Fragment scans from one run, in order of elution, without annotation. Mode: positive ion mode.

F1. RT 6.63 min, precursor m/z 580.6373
580.6381 <999> 578.6611 <279> 563.6291 <44> 562.6354 <120> 352.3831 <63>
325.3542 <69> 324.3494 <194> 296.3175 <191> 269.2884 <49> 268.2885 <74>

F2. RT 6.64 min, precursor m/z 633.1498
633.1522 <999> 631.4936 <70> 618.6937 <107> 357.0605 <160> 353.3939 <99>
352.3863 <359> 324.3504 <301> 301.0500 <70> 285.9919 <67> 223.0423 <104>

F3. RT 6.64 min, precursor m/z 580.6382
580.6381 <999> 578.6555 <217> 562.6251 <85> 356.3839 <31> 352.3883 <96>
325.3527 <61> 324.3517 <134> 296.3195 <153> 269.2873 <44> 268.2838 <111>

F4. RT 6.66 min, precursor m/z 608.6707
608.6701 <999> 606.6501 <15> 591.6647 <32> 590.6597 <76> 356.3779 <23>
353.3875 <63> 352.3842 <200> 300.3131 <18> 297.3228 <51> 296.3182 <206>

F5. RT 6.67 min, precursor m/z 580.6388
580.6378 <999> 578.6581 <241> 577.3923 <61> 562.6301 <70> 381.2849 <30>
352.3864 <63> 324.3519 <142> 297.3214 <54> 296.3198 <115> 268.2839 <41>

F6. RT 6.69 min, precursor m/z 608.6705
608.6703 <999> 606.6513 <21> 591.6623 <29> 590.6599 <65> 356.3809 <35>
353.3884 <61> 352.3848 <197> 300.3139 <32> 297.3209 <51> 296.3193 <229>

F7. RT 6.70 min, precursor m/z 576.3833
576.3826 <999> 573.4488 <17> 573.4196 <15> 573.2888 <17> 562.6205 <23>
324.3508 <31> 296.3170 <32> 268.2873 <32> 177.0892 <18> 133.0579 <20>

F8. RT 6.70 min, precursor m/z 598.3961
598.3983 <999> 596.6666 <40> 596.5853 <59> 595.6796 <82> 312.3124 <44>
311.2809 <48> 89.0232 <54>

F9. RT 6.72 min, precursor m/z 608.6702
608.6704 <999> 606.6719 <20> 591.6642 <36> 590.6603 <78> 356.3807 <21>
353.3875 <77> 352.3847 <192> 300.3140 <35> 297.3223 <48> 296.3184 <221>

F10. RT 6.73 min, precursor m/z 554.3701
554.3690 <999> 552.6066 <51> 551.6311 <138> 413.2550 <33> 359.0241 <16>
355.0611 <28> 299.0487 <16> 237.0907 <16> 223.0412 <29> 184.8648 <16>

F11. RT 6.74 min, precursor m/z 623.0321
623.0319 <999> 558.0150 <293> 540.0036 <884> 509.1821 <155> 477.9852 <348>
475.9897 <206> 455.9825 <160> 413.9698 <139> 393.9619 <214> 223.0332 <151>

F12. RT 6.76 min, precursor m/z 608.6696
608.6709 <999> 591.6598 <25> 590.6597 <60> 356.3821 <22> 353.3883 <38>
352.3838 <190> 300.3116 <27> 297.3203 <47> 296.3177 <181> 282.3034 <14>

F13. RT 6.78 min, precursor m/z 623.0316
623.0309 <999> 558.0160 <217> 541.0076 <89> 540.0034 <745> 477.9845 <291>
475.9893 <149> 455.9819 <137> 415.9656 <102> 413.9708 <98> 393.9634 <158>

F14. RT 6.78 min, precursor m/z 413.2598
413.2612 <999> 411.3384 <86> 302.1318 <108> 301.1280 <507> 277.0906 <46>
188.9924 <274> 119.0564 <122>

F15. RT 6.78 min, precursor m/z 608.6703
608.6700 <999> 606.6547 <16> 591.6620 <26> 590.6550 <66> 356.3779 <17>
353.3875 <40> 352.3845 <174> 300.3138 <21> 297.3216 <40> 296.3189 <180>

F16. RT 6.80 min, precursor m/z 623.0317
623.0316 <999> 558.0143 <238> 540.0034 <814> 477.9849 <296> 475.9893 <168>
455.9826 <145> 415.9657 <100> 413.9697 <106> 393.9630 <172> 331.9419 <84>

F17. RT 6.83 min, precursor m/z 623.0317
623.0320 <999> 558.0144 <265> 540.0040 <834> 477.9860 <319> 475.9899 <159>
455.9823 <157> 415.9652 <111> 413.9716 <112> 393.9629 <182> 331.9432 <91>

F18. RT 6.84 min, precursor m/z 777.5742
777.5729 <999> 775.5738 <6> 774.7802 <9> 773.7744 <5> 437.1905 <8>

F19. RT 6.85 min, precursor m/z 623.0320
623.0317 <999> 620.7082 <94> 558.0151 <254> 540.0037 <833> 477.9844 <331>
475.9875 <183> 455.9825 <170> 415.9659 <117> 413.9698 <116> 393.9628 <195>

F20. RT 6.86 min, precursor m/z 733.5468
733.5459 <999> 524.3987 <7> 133.0562 <7>

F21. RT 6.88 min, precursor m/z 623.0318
623.0321 <999> 558.0154 <267> 540.0038 <842> 477.9856 <324> 475.9894 <180>
455.9825 <156> 415.9663 <111> 413.9698 <113> 393.9633 <178> 331.9434 <92>

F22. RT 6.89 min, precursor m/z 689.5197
689.5190 <999> 686.4412 <13> 361.0239 <6> 360.0135 <6> 359.0175 <15>
357.0552 <12> 356.0597 <14> 355.0625 <18> 223.0475 <14> 149.0192 <7>

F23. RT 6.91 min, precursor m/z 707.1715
707.1713 <999> 361.0165 <54> 359.0182 <44> 357.0576 <108> 356.0608 <61>
355.0607 <62> 301.0481 <43> 299.0490 <53> 225.0366 <34> 223.0448 <44>

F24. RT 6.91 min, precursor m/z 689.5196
689.5192 <999> 686.4445 <8> 361.0157 <10> 360.0180 <9> 359.0190 <20>
357.0563 <13> 356.0616 <16> 355.0575 <28> 284.9949 <17> 223.0479 <16>

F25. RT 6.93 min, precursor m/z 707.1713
707.1703 <999> 431.0817 <37> 361.0193 <61> 359.0189 <41> 357.0586 <119>
356.0602 <60> 355.0623 <59> 301.0461 <44> 299.0492 <56> 223.0447 <44>

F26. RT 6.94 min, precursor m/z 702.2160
429.0827 <232> 371.0921 <243> 360.0195 <142> 359.0188 <465> 357.0587 <164>
356.0601 <353> 355.0605 <999> 299.0490 <494> 284.9958 <272> 223.0448 <451>

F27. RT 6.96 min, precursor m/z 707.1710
707.1702 <999> 361.0156 <51> 359.0172 <35> 357.0590 <100> 356.0610 <47>
355.0598 <84> 301.0459 <47> 299.0494 <60> 284.9957 <34> 223.0458 <48>

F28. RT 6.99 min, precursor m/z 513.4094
513.4099 <999> 511.3980 <60> 284.2509 <24> 283.2484 <147> 274.2594 <26>
257.2522 <47> 256.2483 <133>

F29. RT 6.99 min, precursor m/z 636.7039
636.7021 <999> 635.1430 <26> 634.7243 <18> 619.6918 <26> 618.6936 <62>
381.4259 <18> 353.3875 <28> 352.3859 <116> 325.3543 <50> 324.3516 <160>

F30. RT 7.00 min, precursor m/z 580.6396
580.6378 <999> 578.6600 <454> 563.6354 <54> 562.6241 <68> 356.3809 <35>
352.3863 <142> 324.3494 <234> 297.3201 <78> 296.3193 <191> 268.2848 <167>

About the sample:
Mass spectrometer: impact HD
Run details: run type: standard; material: EKODE standard
Dataset: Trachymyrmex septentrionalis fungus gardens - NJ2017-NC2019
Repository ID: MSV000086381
